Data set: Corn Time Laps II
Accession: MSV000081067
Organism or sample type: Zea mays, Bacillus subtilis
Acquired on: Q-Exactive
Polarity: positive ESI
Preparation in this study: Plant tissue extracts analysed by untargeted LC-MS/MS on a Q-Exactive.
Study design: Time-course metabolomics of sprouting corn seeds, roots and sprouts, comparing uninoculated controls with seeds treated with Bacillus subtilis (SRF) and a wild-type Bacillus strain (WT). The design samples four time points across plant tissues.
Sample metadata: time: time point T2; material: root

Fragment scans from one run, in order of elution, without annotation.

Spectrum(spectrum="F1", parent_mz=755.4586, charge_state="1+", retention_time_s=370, mass=np.array([755.4595, 475.2191, 325.2122, 156.9641, 196.9958, 453.2381, 416.2773, 508.7964, 75.0013]), height=np.array([100, 27, 20, 17, 5, 4, 4, 4, 3]))

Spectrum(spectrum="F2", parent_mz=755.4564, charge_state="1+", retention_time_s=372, mass=np.array([755.4595, 325.2109, 475.2205, 156.9635, 453.2377, 283.0938, 567.6183, 655.1965, 302.1499, 346.7817]), height=np.array([100, 24, 21, 17, 9, 5, 5, 5, 5, 4]))

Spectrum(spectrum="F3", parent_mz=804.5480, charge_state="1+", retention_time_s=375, mass=np.array([736.5343, 146.9821, 621.4861, 86.0965, 466.6912, 83.9636, 244.0193, 118.1028]), height=np.array([100, 36, 23, 9, 5, 5, 5, 5]))

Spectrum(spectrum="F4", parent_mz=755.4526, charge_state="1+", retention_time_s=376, mass=np.array([755.4597, 475.2217, 156.9640, 325.2116, 453.2380, 600.5059, 124.9372, 196.9950, 647.7557, 524.5942, 291.1546]), height=np.array([100, 22, 17, 15, 9, 7, 7, 6, 5, 5, 4]))

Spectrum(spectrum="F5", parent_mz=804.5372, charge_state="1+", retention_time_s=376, mass=np.array([736.5334, 146.9818, 621.4842]), height=np.array([100, 15, 13]))

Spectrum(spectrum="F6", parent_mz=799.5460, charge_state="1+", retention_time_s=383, mass=np.array([731.4598, 519.2926, 262.2522, 521.3068, 475.2197, 301.2126, 263.2567, 453.2392, 325.2090, 156.9639]), height=np.array([100, 22, 15, 14, 10, 6, 6, 6, 5, 4]))

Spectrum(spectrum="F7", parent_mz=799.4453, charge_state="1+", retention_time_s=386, mass=np.array([731.4603, 475.2193, 156.9638, 301.2112, 453.2378]), height=np.array([100, 13, 12, 9, 4]))

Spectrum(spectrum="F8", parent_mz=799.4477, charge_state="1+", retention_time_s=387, mass=np.array([731.4591, 475.2182, 262.2524, 453.2386, 301.2104, 325.2119, 156.9638, 263.2552]), height=np.array([100, 15, 12, 7, 6, 6, 5, 4]))

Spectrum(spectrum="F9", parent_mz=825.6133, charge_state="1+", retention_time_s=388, mass=np.array([352.1761, 334.1651, 288.1582, 242.1541, 757.4730, 270.1478, 306.1692, 260.1641, 316.1561, 243.1368, 298.1418, 261.1489]), height=np.array([100, 70, 25, 18, 16, 15, 15, 7, 7, 5, 5, 4]))

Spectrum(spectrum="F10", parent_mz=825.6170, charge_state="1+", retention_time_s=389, mass=np.array([352.1762, 334.1641, 288.1589, 306.1688, 757.4694, 316.1548, 260.1656, 242.1547, 270.1481, 693.0771, 763.3265, 203.2422, 267.1964, 89.9823]), height=np.array([100, 85, 30, 20, 12, 11, 10, 9, 9, 6, 6, 5, 5, 5]))

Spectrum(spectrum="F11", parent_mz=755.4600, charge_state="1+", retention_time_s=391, mass=np.array([755.4612, 475.2176, 325.2117, 156.9636, 453.2357, 237.9701, 681.3085, 90.8957, 79.0382]), height=np.array([100, 29, 22, 21, 8, 6, 5, 5, 4]))

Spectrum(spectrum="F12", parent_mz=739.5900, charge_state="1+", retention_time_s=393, mass=np.array([308.1485, 244.1333, 290.1382, 262.1445, 216.1386, 326.1598, 280.1551, 234.1488]), height=np.array([100, 27, 18, 14, 14, 9, 9, 8]))

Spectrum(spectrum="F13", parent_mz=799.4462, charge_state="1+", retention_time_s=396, mass=np.array([731.4603, 156.9634, 475.2192, 453.2379, 301.2112, 262.2514, 325.2104]), height=np.array([100, 13, 11, 7, 7, 5, 4]))

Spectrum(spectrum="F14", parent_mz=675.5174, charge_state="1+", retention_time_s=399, mass=np.array([675.5176, 335.2195, 391.2453, 656.0549, 186.7775]), height=np.array([100, 20, 12, 2, 2]))

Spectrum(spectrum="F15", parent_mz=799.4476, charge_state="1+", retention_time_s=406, mass=np.array([731.4608, 156.9636, 475.2188, 325.2116, 451.2162]), height=np.array([100, 17, 14, 5, 5]))

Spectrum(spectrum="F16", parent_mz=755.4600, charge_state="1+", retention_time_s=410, mass=np.array([755.4622, 325.2110, 475.2186, 156.9638, 453.2378, 580.2433, 221.9240, 135.1808, 138.0738]), height=np.array([100, 27, 19, 18, 15, 4, 4, 4, 3]))

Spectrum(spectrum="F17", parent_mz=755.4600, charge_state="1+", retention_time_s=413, mass=np.array([755.4592, 325.2101, 475.2188, 156.9641, 453.2395, 124.9375, 368.8479, 274.0208, 221.8937, 289.1617, 261.7072, 442.4856, 282.6998, 451.2927, 140.0681]), height=np.array([100, 35, 19, 18, 8, 6, 5, 5, 5, 5, 5, 4, 4, 4, 4]))

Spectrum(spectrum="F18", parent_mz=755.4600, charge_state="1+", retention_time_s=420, mass=np.array([755.4611, 475.2191, 325.2110, 156.9640, 501.2012, 453.2329, 740.9911, 697.5548, 80.0109, 236.2481, 84.0292, 239.9176, 151.9437]), height=np.array([100, 23, 21, 19, 5, 4, 4, 4, 4, 4, 3, 3, 3]))

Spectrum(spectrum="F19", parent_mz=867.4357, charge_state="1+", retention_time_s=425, mass=np.array([731.4599, 362.1598, 475.2196, 453.2387, 380.1727, 156.9642, 288.1602, 334.1639, 456.1071, 257.9246, 368.6787, 620.0020]), height=np.array([100, 20, 16, 15, 8, 7, 6, 5, 5, 4, 4, 4]))

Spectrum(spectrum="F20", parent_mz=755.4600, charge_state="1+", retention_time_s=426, mass=np.array([755.4608, 475.2221, 156.9639, 325.2097, 453.2387, 196.9961, 124.9381, 650.9965, 505.9049, 612.2516, 98.9170]), height=np.array([100, 28, 22, 21, 5, 5, 4, 4, 3, 3, 3]))

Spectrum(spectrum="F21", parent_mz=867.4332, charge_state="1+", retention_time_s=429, mass=np.array([731.4603, 156.9643, 380.1714, 475.2222, 301.2109, 362.1624, 453.2339, 253.1157, 484.8360, 653.5078, 151.0195, 135.1144, 377.0300, 403.0437, 190.0048]), height=np.array([100, 17, 10, 9, 6, 5, 5, 5, 5, 5, 5, 5, 4, 4, 4]))

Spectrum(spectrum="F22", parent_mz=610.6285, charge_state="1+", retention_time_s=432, mass=np.array([282.2793, 310.3101, 565.5684, 309.3252, 281.2940, 299.3047, 327.3365]), height=np.array([100, 95, 45, 34, 28, 22, 21]))

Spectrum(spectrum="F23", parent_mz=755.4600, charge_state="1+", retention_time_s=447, mass=np.array([755.4601, 475.2181, 325.2105, 156.9636, 453.2379, 289.7028, 365.1171, 149.9470, 394.0263, 152.8234, 92.9701]), height=np.array([100, 25, 22, 22, 17, 3, 3, 3, 3, 3, 3]))

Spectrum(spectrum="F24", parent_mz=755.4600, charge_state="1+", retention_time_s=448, mass=np.array([755.4605, 325.2116, 475.2199, 156.9635, 453.2368, 124.9376, 196.9955, 606.1045, 563.7766, 193.0680, 383.4372, 88.9843]), height=np.array([100, 30, 24, 17, 12, 3, 3, 3, 2, 2, 2, 2]))
